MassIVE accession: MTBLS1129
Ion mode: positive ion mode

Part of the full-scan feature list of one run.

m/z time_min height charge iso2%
350.255 5.70 5.8e3 - -
446.312 5.70 2.7e3 - -
236.999 5.72 2.8e3 - -
239.966 5.72 9.6e3 - -
437.190 5.72 3.3e3 - -
165.045 5.72 3.1e3 - -
316.321 5.72 2.5e3 - -
518.325 5.74 5.8e3 1 -
219.899 5.74 4.1e3 - -
266.284 5.74 9.6e3 1 -
149.060 5.74 4.8e3 - -
282.583 5.75 2.0e4 - -
264.268 5.75 1.8e4 - -
384.241 5.75 9.2e3 1 -
306.297 5.75 7.5e3 1 -
406.343 5.75 6.5e3 1 -
401.231 5.75 4.1e3 - -
787.602 5.75 2.5e3 - -
445.338 5.76 4.3e3 1 -
229.139 5.77 3.0e3 - -
245.615 5.77 5.8e3 2 -
474.255 5.77 5.8e3 - -
447.180 5.77 4.8e3 1 -
490.224 5.78 5.4e3 - -
434.267 5.78 3.8e3 - -
311.258 5.78 3.3e3 1 -
416.338 5.79 1.7e4 1 -
435.283 5.80 2.9e3 1 -
578.276 5.80 1.2e4 1 7
308.614 5.80 6.0e3 2 -
595.265 5.80 3.5e3 1 -
258.650 5.80 3.4e3 - -
476.314 5.80 2.8e3 - -
494.552 5.81 5.2e3 - -
275.644 5.81 2.8e3 - -
300.627 5.81 2.5e3 - -
478.291 5.81 6.7e3 - -
242.282 5.82 1.7e4 - -
260.641 5.82 2.8e3 - -
502.292 5.83 1.9e4 - -
482.325 5.83 1.5e4 1 -
260.638 5.83 3.0e3 - -
255.193 5.83 1.4e4 - -
361.272 5.84 1.4e4 1 -
659.250 5.84 5.5e3 1 -
277.236 5.84 3.8e3 - -
643.280 5.84 3.3e3 1 -
330.129 5.84 3.3e3 2 -
522.284 5.84 3.2e3 - -
165.987 5.84 3.0e3 - -
498.355 5.84 2.8e3 1 -
394.294 5.84 2.7e3 - -
258.278 5.85 6.3e3 - -
61.008 5.85 6.0e3 - -
343.245 5.86 2.2e4 1 -
321.262 5.86 1.2e4 1 -
304.301 5.86 1.0e4 1 -
511.159 5.86 1.7e4 1 -
387.271 5.86 2.7e3 - -
359.235 5.86 2.5e3 - -
527.131 5.87 1.0e4 1 8
282.903 5.87 3.9e3 - -
217.104 5.87 3.3e3 - -
272.936 5.87 7.6e3 - -
603.533 5.88 2.9e3 - -
337.272 5.88 1.4e4 1 -
526.293 5.88 1.0e4 1 -
256.299 5.88 4.7e3 1 -
473.196 5.88 4.3e3 1 -
500.272 5.88 3.7e3 - -
258.623 5.88 3.5e3 - -
385.274 5.88 3.2e3 - -
437.188 5.88 3.1e3 - -
422.326 5.90 2.5e3 - -
524.276 5.90 4.4e3 1 -
270.622 5.90 3.9e3 2 -
303.645 5.90 3.0e3 2 -
604.293 5.91 1.9e4 1 8
568.342 5.91 1.2e4 1 -
319.195 5.91 5.0e3 1 -
270.625 5.91 4.4e3 - -
497.198 5.91 4.1e3 - -
540.239 5.91 3.9e3 1 -
313.635 5.91 3.8e3 2 -
590.321 5.91 3.1e3 - -
588.316 5.91 2.8e3 1 -
520.575 5.91 1.6e4 - -
568.336 5.91 1.0e4 1 -
321.622 5.91 9.2e3 2 -
271.656 5.91 6.5e3 2 -
621.282 5.91 5.9e3 1 -
240.099 5.91 5.7e3 - -
558.296 5.91 4.2e3 - -
169.042 5.91 3.4e3 - -
627.294 5.91 2.7e3 - -
415.353 5.92 2.2e4 1 4
271.660 5.92 8.4e3 2 -
330.122 5.92 2.6e3 - -
566.322 5.92 2.0e4 1 -
292.148 5.92 8.4e3 2 -
333.623 5.92 3.6e3 2 -
82.014 5.92 3.5e3 - -
343.193 5.92 3.0e3 - -
628.292 5.93 6.2e3 1 -
437.194 5.93 2.8e3 - -
283.661 5.93 2.7e3 2 -
257.979 5.95 3.0e3 - -
257.975 5.96 3.2e3 - -
442.352 5.96 1.2e4 1 -
570.283 5.96 5.6e3 1 -
118.122 5.97 1.4e4 - -
260.641 5.97 8.8e3 - -
503.186 5.97 5.1e3 1 -
225.911 5.97 4.0e3 - -
564.242 5.97 2.9e3 - -
282.625 5.97 2.8e3 2 -
521.196 5.97 2.8e3 - -
603.292 5.97 1.2e4 - -
659.249 5.97 7.8e3 1 -
330.132 5.97 4.3e3 - -
548.274 5.97 4.0e3 1 -
165.990 5.97 3.0e3 - -
522.282 5.98 7.1e3 1 -
643.280 5.98 6.3e3 1 -
301.075 5.98 3.5e3 - -
303.648 5.99 1.4e4 2 -
546.279 5.99 4.9e3 - -
652.290 5.99 2.8e3 1 -
473.198 5.99 1.8e4 1 -
516.242 5.99 1.5e4 1 -
590.321 5.99 1.1e4 1 -
460.281 5.99 7.8e3 1 -
300.599 5.99 2.5e3 - -
500.273 6.00 1.8e4 1 -
258.623 6.00 1.4e4 - -
524.274 6.00 1.3e4 1 -
479.186 6.00 1.1e4 - -
497.198 6.00 9.5e3 1 -
337.272 6.00 9.4e3 - -
270.622 6.00 9.1e3 2 -
540.240 6.00 7.8e3 - -
455.185 6.00 4.5e3 1 -
484.281 6.00 4.1e3 - -
478.516 6.00 2.7e3 - -
508.339 6.01 6.4e3 1 -
420.309 6.01 3.5e3 - -
250.634 6.01 2.5e3 - -
231.910 6.01 6.7e3 - -
273.955 6.01 6.5e3 - -
331.111 6.01 5.9e3 - -
530.291 6.02 4.9e3 2 -
518.290 6.02 4.6e3 2 -
177.957 6.02 3.2e3 - -
787.602 6.02 2.7e3 - -
321.624 6.02 2.2e4 2 -
558.294 6.02 1.7e4 1 -
539.312 6.02 1.6e4 2 -
628.293 6.02 1.6e4 1 -
621.282 6.02 1.5e4 1 -
483.248 6.02 1.5e4 - -
544.576 6.02 1.4e4 - -
627.297 6.02 1.0e4 - -
551.313 6.02 9.8e3 2 -
313.634 6.02 8.5e3 2 -
542.558 6.02 7.6e3 - -
333.623 6.02 7.1e3 2 -
588.314 6.02 7.1e3 1 -
582.294 6.02 5.2e3 1 -
645.281 6.02 4.4e3 1 -
643.267 6.02 4.2e3 - -
386.327 6.02 4.1e3 - -
288.631 6.02 4.0e3 2 -
507.245 6.02 4.0e3 - -
619.258 6.02 3.7e3 1 -
319.195 6.02 3.5e3 - -
626.273 6.02 3.3e3 - -
240.099 6.02 3.3e3 - -
258.130 6.02 3.2e3 - -
563.310 6.02 2.8e3 2 -
550.304 6.02 2.8e3 2 -
651.294 6.02 2.7e3 - -
284.157 6.02 2.7e3 - -
308.623 6.02 2.5e3 2 -
325.633 6.02 2.5e3 2 -
338.108 6.02 2.5e3 - -
271.656 6.03 1.7e4 - -
327.076 6.03 3.5e3 - -
610.307 6.03 3.3e3 1 -
281.645 6.03 3.2e3 - -
319.190 6.03 2.9e3 - -
457.399 6.03 1.6e4 1 -
436.282 6.05 6.1e3 - -
570.354 6.06 4.4e3 1 -
437.188 6.06 3.0e3 - -
231.910 6.07 4.3e3 - -
289.153 6.07 6.8e3 - -
472.344 6.08 5.7e3 1 -
219.896 6.08 3.0e3 - -
267.169 6.08 2.8e3 - -
272.933 6.09 7.3e3 - -
